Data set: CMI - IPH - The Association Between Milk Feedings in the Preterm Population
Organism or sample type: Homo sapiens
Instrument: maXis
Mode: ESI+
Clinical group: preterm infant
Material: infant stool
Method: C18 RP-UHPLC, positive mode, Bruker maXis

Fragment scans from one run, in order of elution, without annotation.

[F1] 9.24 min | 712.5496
+ [below 5%]	98.987; 123.045; 137.062; 181.086; 226.219; 227.207; 237.116; 255.126; 262.259; 337.115; 709.430; 709.513; 710.435
++++ [above 60% of base peak]	712.550

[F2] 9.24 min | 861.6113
+ [below 5%]	199.174; 200.177; 227.206; 228.209; 858.660
++++ [above 60% of base peak]	861.611

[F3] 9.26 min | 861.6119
+ [below 5%]	171.141; 199.174; 200.177; 227.205; 228.209; 255.237; 858.663
++++ [above 60% of base peak]	861.611

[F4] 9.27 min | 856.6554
+ [below 5%]	172.145
++ [5-25%]	200.177; 228.209; 256.242; 856.655
+++ [25-60%]	171.142; 255.238
++++ [above 60% of base peak]	199.174; 227.206

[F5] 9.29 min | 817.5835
+ [below 5%]	199.174; 200.177; 227.205; 228.209; 814.633
++++ [above 60% of base peak]	817.583

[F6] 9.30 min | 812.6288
+ [below 5%]	172.146; 256.241
++ [5-25%]	171.142; 200.177; 228.209; 255.238; 812.627
++++ [above 60% of base peak]	199.174; 227.206

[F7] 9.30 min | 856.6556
+ [below 5%]	133.088; 200.176; 339.332; 853.620; 854.614
++ [5-25%]	172.146; 228.209; 256.241; 856.654
+++ [25-60%]	199.174; 227.206
++++ [above 60% of base peak]	171.142; 255.238

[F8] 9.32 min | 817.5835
+ [below 5%]	171.142; 172.145; 199.174; 200.177; 227.206; 228.209; 255.238; 256.241; 814.633
++++ [above 60% of base peak]	817.584

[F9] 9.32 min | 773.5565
+ [below 5%]	199.174; 200.177; 227.206; 228.209
++++ [above 60% of base peak]	773.557

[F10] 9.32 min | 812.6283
+ [below 5%]	184.078
++ [5-25%]	172.145; 200.177; 228.209; 256.241; 812.626
+++ [25-60%]	199.174; 227.206
++++ [above 60% of base peak]	171.142; 255.238

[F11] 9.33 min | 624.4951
+ [below 5%]	393.979; 455.998; 476.004; 478.001; 558.030
++ [5-25%]	540.018
+++ [25-60%]	624.496
++++ [above 60% of base peak]	622.043

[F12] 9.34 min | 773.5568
+ [below 5%]	199.174; 200.177; 227.206; 228.209
++++ [above 60% of base peak]	773.557

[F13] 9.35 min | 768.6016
+ [below 5%]	172.145; 256.241
++ [5-25%]	171.142; 200.177; 228.210; 255.238; 768.600
++++ [above 60% of base peak]	199.174; 227.206

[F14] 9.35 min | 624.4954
+ [below 5%]	393.980; 455.998; 476.004; 478.001; 558.030
++ [5-25%]	540.019
+++ [25-60%]	624.495
++++ [above 60% of base peak]	622.043

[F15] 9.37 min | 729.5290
+ [below 5%]	199.174; 200.177; 227.206; 228.209; 339.333
++++ [above 60% of base peak]	729.529

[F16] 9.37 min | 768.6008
+ [below 5%]	765.567
++ [5-25%]	172.145; 200.177; 228.209; 256.242; 339.333; 768.600
+++ [25-60%]	199.174; 227.206
++++ [above 60% of base peak]	171.142; 255.238

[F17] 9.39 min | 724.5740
+ [below 5%]	256.241; 339.333
++ [5-25%]	171.142; 200.177; 228.209; 255.238; 724.573
++++ [above 60% of base peak]	199.174; 227.206

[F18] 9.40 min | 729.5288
+ [below 5%]	199.174; 200.177; 227.205; 228.209; 339.333
++++ [above 60% of base peak]	729.529

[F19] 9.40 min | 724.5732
++ [5-25%]	172.145; 200.177; 228.209; 256.241; 339.333; 724.573
+++ [25-60%]	171.142; 255.237
++++ [above 60% of base peak]	199.174; 227.205

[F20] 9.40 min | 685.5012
+ [below 5%]	123.045; 199.174; 200.178; 227.205; 228.209; 339.332; 340.336; 682.544
++++ [above 60% of base peak]	685.501

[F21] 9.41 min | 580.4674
+ [below 5%]	109.104; 123.045; 137.062; 181.086; 195.100; 209.084; 223.099; 235.136; 237.115; 251.133; 267.125; 337.110; 577.417
++++ [above 60% of base peak]	580.468

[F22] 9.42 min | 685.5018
+ [below 5%]	199.173; 200.177; 227.206; 228.208; 339.332; 340.338
++++ [above 60% of base peak]	685.501

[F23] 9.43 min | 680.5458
+ [below 5%]	256.241; 340.338; 680.544
++ [5-25%]	171.142; 200.177; 228.209; 255.237; 339.333
++++ [above 60% of base peak]	199.174; 227.206

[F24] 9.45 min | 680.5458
+ [below 5%]	339.333
++ [5-25%]	172.145; 200.177; 228.209; 256.241; 680.544
++++ [above 60% of base peak]	171.142; 199.173; 227.205; 255.237

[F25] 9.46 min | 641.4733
+ [below 5%]	123.044; 209.082; 227.204; 228.208; 237.116; 339.333; 340.335; 441.295; 638.509; 639.514
++++ [above 60% of base peak]	641.474

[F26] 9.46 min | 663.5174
+ [below 5%]	212.206; 255.124; 660.454
++ [5-25%]	137.060; 172.145; 197.082; 200.177; 228.208; 256.240; 661.477
+++ [25-60%]	199.173; 227.206
++++ [above 60% of base peak]	171.141; 255.237

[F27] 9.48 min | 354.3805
+ [below 5%]	88.078; 102.095; 109.105; 116.110; 144.141; 158.156; 172.175; 209.085; 286.307; 312.333; 352.361
++ [5-25%]	285.305
+++ [25-60%]	284.301
++++ [above 60% of base peak]	354.380

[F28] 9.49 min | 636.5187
+ [below 5%]	172.145; 181.088
++ [5-25%]	200.176; 228.209; 256.240
+++ [25-60%]	171.141; 255.237
++++ [above 60% of base peak]	199.173; 227.205

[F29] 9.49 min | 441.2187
++ [5-25%]	121.065; 137.060; 165.093; 181.087; 183.067; 195.104; 209.083; 237.116; 251.133; 253.107; 255.128; 439.249
+++ [25-60%]	123.044
++++ [above 60% of base peak]	98.986

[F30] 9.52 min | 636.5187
+ [below 5%]	209.082; 223.098; 257.242; 329.161; 633.480
++ [5-25%]	123.044; 172.145; 200.177; 228.209; 256.241
+++ [25-60%]	199.174; 227.205
++++ [above 60% of base peak]	171.142; 255.237

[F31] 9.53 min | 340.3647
+ [below 5%]	95.088; 97.065; 97.103; 105.035; 123.083; 128.109; 163.078; 284.300
++ [5-25%]	209.081; 340.363
++++ [above 60% of base peak]	338.349

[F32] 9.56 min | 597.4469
+ [below 5%]	121.104; 123.045; 135.120; 173.157; 181.085; 209.083; 236.243; 247.247; 264.274; 265.259; 317.179
++ [5-25%]	594.483; 595.487
++++ [above 60% of base peak]	597.447

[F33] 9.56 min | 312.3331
++ [5-25%]	60.047; 95.086; 97.103; 105.035; 106.068; 109.067; 121.066; 123.042; 123.083; 149.063; 181.085; 183.066; 310.322
++++ [above 60% of base peak]	312.333

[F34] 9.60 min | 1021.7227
+ [below 5%]	123.045; 199.174; 200.176; 229.211; 255.238; 256.240; 311.153; 359.288; 1017.763; 1018.767; 1019.772
++ [5-25%]	227.206; 228.209
++++ [above 60% of base peak]	1021.723

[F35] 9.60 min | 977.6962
+ [below 5%]	229.212; 973.742; 974.745; 975.751
++ [5-25%]	227.205; 228.209
++++ [above 60% of base peak]	977.696

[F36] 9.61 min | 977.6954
+ [below 5%]	229.212; 255.236; 973.744; 974.744; 975.752
++ [5-25%]	227.206; 228.209
++++ [above 60% of base peak]	977.696

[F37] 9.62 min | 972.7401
+ [below 5%]	199.174; 255.237; 271.233; 970.615; 971.117
++ [5-25%]	228.209; 972.740
++++ [above 60% of base peak]	227.206

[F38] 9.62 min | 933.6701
+ [below 5%]	229.212; 929.719; 930.718
++ [5-25%]	227.206; 228.209
++++ [above 60% of base peak]	933.669

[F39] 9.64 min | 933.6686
+ [below 5%]	229.211; 929.718; 930.719
++ [5-25%]	227.205; 228.209
++++ [above 60% of base peak]	933.669

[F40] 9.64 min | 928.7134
+ [below 5%]	271.233
++ [5-25%]	228.209; 926.588; 927.090; 928.714
++++ [above 60% of base peak]	227.206

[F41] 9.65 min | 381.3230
+ [below 5%]	83.087; 107.089; 135.119; 145.104; 157.105; 245.233
++ [5-25%]	81.072; 95.087; 116.997; 133.105; 174.102
+++ [25-60%]	381.324
++++ [above 60% of base peak]	98.987; 173.100

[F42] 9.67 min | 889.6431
+ [below 5%]	229.212; 885.690; 886.692
++ [5-25%]	227.206; 228.209
++++ [above 60% of base peak]	889.642

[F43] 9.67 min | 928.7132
+ [below 5%]	199.173; 255.238; 271.232
++ [5-25%]	228.209; 928.713
+++ [25-60%]	926.588; 927.090
++++ [above 60% of base peak]	227.205

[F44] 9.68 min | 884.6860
+ [below 5%]	271.233
++ [5-25%]	228.209; 882.561; 883.063; 884.687
++++ [above 60% of base peak]	227.206

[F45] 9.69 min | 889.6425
+ [below 5%]	229.212; 885.689; 886.693
++ [5-25%]	227.206; 228.209
++++ [above 60% of base peak]	889.643

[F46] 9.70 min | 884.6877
+ [below 5%]	199.174; 255.238
++ [5-25%]	228.209; 882.561; 883.063; 884.687
++++ [above 60% of base peak]	227.206

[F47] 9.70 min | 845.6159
+ [below 5%]	228.209; 229.212; 557.431; 842.666
++ [5-25%]	227.206
++++ [above 60% of base peak]	845.615

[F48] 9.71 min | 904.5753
+ [below 5%]	89.063; 144.080; 177.116; 188.107; 249.117; 293.144; 514.410
++ [5-25%]	133.089; 149.099; 166.093; 513.403; 557.433; 558.436
++++ [above 60% of base peak]	904.574

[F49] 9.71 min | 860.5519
+ [below 5%]	89.062; 144.080; 166.094; 177.116; 188.107; 249.117; 293.145; 514.408; 558.436
++ [5-25%]	133.089; 149.099; 513.404; 557.433
++++ [above 60% of base peak]	860.547

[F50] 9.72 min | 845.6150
+ [below 5%]	228.209; 229.212; 842.665
++ [5-25%]	227.206
++++ [above 60% of base peak]	845.615

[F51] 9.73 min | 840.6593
++ [5-25%]	228.209; 838.533; 839.035; 840.659
++++ [above 60% of base peak]	227.206

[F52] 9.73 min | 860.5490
+ [below 5%]	89.062; 144.080; 177.116; 188.107; 249.117; 293.145; 514.409; 558.435
++ [5-25%]	133.089; 149.099; 166.094; 513.405; 557.433
++++ [above 60% of base peak]	860.547

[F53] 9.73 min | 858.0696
++ [5-25%]	514.407
+++ [25-60%]	89.062; 99.047; 144.080; 166.094; 177.116; 188.107; 249.117; 293.145; 558.435
++++ [above 60% of base peak]	133.089; 149.099; 513.405; 557.432

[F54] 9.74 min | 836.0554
+ [below 5%]	133.089; 149.099; 255.238; 557.432
++ [5-25%]	228.209
++++ [above 60% of base peak]	227.206

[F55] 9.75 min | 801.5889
+ [below 5%]	133.089; 149.100; 228.209; 229.212; 557.432
++ [5-25%]	227.206
++++ [above 60% of base peak]	801.589

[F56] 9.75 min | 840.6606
+ [below 5%]	199.174; 255.238
++ [5-25%]	228.209; 838.534; 839.036; 840.660
++++ [above 60% of base peak]	227.206

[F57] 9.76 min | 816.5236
+ [below 5%]	89.062; 144.080; 166.094; 177.116; 188.107; 249.118; 293.145; 514.410; 558.435
++ [5-25%]	133.089; 149.100; 513.405; 557.433
++++ [above 60% of base peak]	816.521

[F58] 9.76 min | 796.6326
++ [5-25%]	228.209; 796.633
+++ [25-60%]	794.507; 795.009
++++ [above 60% of base peak]	227.206

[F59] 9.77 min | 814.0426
+++ [25-60%]	89.062; 99.046; 144.080; 166.094; 177.116; 188.107; 249.117; 293.145; 514.409; 558.436
++++ [above 60% of base peak]	133.089; 149.099; 513.405; 557.433

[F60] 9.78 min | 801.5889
+ [below 5%]	228.209; 229.212
++ [5-25%]	227.206
++++ [above 60% of base peak]	801.590

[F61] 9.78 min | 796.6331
++ [5-25%]	228.209; 794.508; 795.009; 796.632
++++ [above 60% of base peak]	227.206

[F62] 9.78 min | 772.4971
+ [below 5%]	89.062; 99.047; 144.080; 166.094; 177.116; 188.107; 249.117; 293.145; 558.435
++ [5-25%]	133.089; 149.099; 513.406; 557.433
++++ [above 60% of base peak]	772.494

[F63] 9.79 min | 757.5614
+ [below 5%]	133.089; 149.099; 177.115; 227.206; 228.209; 229.212; 513.405; 557.433
++++ [above 60% of base peak]	757.561

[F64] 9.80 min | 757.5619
+ [below 5%]	227.206; 228.210; 229.212
++++ [above 60% of base peak]	757.562

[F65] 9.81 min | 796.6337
+ [below 5%]	171.142; 199.174; 255.238; 283.270
++ [5-25%]	228.209; 794.508; 795.010; 796.633
++++ [above 60% of base peak]	227.206

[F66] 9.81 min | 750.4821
+ [below 5%]	149.100
++ [5-25%]	228.209
+++ [25-60%]	750.480
++++ [above 60% of base peak]	227.206

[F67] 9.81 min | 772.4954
+ [below 5%]	89.062; 99.047; 133.089; 166.094; 177.116; 188.107; 249.118; 558.436
++ [5-25%]	144.080; 149.099; 293.144; 513.406; 557.433
++++ [above 60% of base peak]	772.494

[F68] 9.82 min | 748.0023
+ [below 5%]	149.100
++ [5-25%]	228.209
++++ [above 60% of base peak]	227.206

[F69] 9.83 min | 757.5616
+ [below 5%]	227.206; 228.209; 229.212
++++ [above 60% of base peak]	757.562

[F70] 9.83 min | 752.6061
+ [below 5%]	199.174; 255.238
++ [5-25%]	228.209; 750.481; 750.982; 752.606
++++ [above 60% of base peak]	227.206

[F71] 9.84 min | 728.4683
+ [below 5%]	89.062; 99.047; 133.089; 144.080; 166.094; 177.116; 188.107; 249.118; 293.145; 513.406; 557.432; 558.436
++ [5-25%]	149.099
++++ [above 60% of base peak]	728.467

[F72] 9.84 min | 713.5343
+ [below 5%]	149.099; 227.206; 228.209
++++ [above 60% of base peak]	713.534

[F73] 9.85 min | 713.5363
+ [below 5%]	227.206; 228.210
++++ [above 60% of base peak]	713.536

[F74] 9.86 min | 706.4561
+ [below 5%]	149.100
++ [5-25%]	228.210; 706.455
++++ [above 60% of base peak]	227.206

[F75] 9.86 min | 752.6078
+ [below 5%]	199.174; 255.238
++ [5-25%]	171.142; 228.210; 283.271; 750.482; 750.983; 752.607
++++ [above 60% of base peak]	227.206

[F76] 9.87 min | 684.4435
+ [below 5%]	89.062; 99.047; 133.090; 144.081; 166.094; 177.117; 249.118; 293.146; 513.406; 557.435; 655.366; 657.380
++ [5-25%]	149.099
++++ [above 60% of base peak]	684.441

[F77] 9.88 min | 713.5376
+ [below 5%]	227.207; 228.210
++++ [above 60% of base peak]	713.538

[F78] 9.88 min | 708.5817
+ [below 5%]	199.175; 255.239; 706.456; 706.958; 708.581
++ [5-25%]	228.210
++++ [above 60% of base peak]	227.207

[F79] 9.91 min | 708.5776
+ [below 5%]	199.173; 255.237; 708.577
++ [5-25%]	171.142; 228.209; 283.269; 706.452; 706.954
++++ [above 60% of base peak]	227.205

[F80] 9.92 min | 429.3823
+ [below 5%]	175.115; 233.158
++ [5-25%]	137.099; 149.099; 163.115; 166.098; 179.111; 191.111; 201.132; 205.126; 219.142; 429.381
+++ [25-60%]	177.095
++++ [above 60% of base peak]	165.094

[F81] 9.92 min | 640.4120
+ [below 5%]	89.062; 99.047; 123.045; 137.059; 144.080; 166.096; 177.115; 227.203; 293.145; 637.556
++ [5-25%]	133.089; 149.100; 249.118
++++ [above 60% of base peak]	640.411

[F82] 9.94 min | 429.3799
++ [5-25%]	135.083; 137.099; 149.099; 163.114; 166.097; 175.114; 179.109; 191.110; 201.130; 205.125; 219.140; 429.379
+++ [25-60%]	177.094
++++ [above 60% of base peak]	165.093

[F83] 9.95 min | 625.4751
+ [below 5%]	331.958; 393.977; 455.994; 476.002; 477.997; 540.014; 541.017; 558.026
++ [5-25%]	622.039; 623.042
++++ [above 60% of base peak]	625.475

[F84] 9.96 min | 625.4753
+ [below 5%]	425.295; 477.996; 540.014; 558.024; 623.041
++ [5-25%]	622.038
++++ [above 60% of base peak]	625.475

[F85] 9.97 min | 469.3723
+ [below 5%]	179.070; 181.087; 207.103; 237.114; 281.139; 467.264
++ [5-25%]	123.044; 123.082; 193.085; 204.074; 209.084; 221.082
+++ [25-60%]	469.372
++++ [above 60% of base peak]	203.070

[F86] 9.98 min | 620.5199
+ [below 5%]	393.978; 455.994; 476.000; 477.996; 558.026
++ [5-25%]	228.207; 540.013
++++ [above 60% of base peak]	227.204

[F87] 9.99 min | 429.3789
+ [below 5%]	135.082; 179.109; 233.158
++ [5-25%]	137.098; 149.098; 163.114; 166.097; 175.114; 177.093; 191.109; 205.125; 219.140; 429.378
++++ [above 60% of base peak]	165.093

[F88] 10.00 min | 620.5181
+ [below 5%]	331.959; 351.967; 393.975; 413.982; 415.979; 455.993; 475.999; 541.016
++ [5-25%]	228.207; 477.996; 540.014; 558.024
++++ [above 60% of base peak]	227.204

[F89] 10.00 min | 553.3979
+ [below 5%]	123.082; 137.060; 181.087; 195.101; 307.153; 312.177; 315.190; 550.634
++ [5-25%]	123.043; 262.256; 263.201; 314.188
+++ [25-60%]	553.397
++++ [above 60% of base peak]	313.185

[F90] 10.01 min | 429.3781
+ [below 5%]	159.119; 201.130; 233.156
++ [5-25%]	137.098; 149.098; 163.114; 166.096; 175.114; 177.093; 191.109; 205.125; 219.141; 429.378
++++ [above 60% of base peak]	165.093

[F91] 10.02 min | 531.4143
++ [5-25%]	123.043; 149.098; 164.085; 166.097; 181.085; 205.125; 266.113; 345.215; 431.390
+++ [25-60%]	105.002; 265.110; 430.385; 529.464
++++ [above 60% of base peak]	165.093
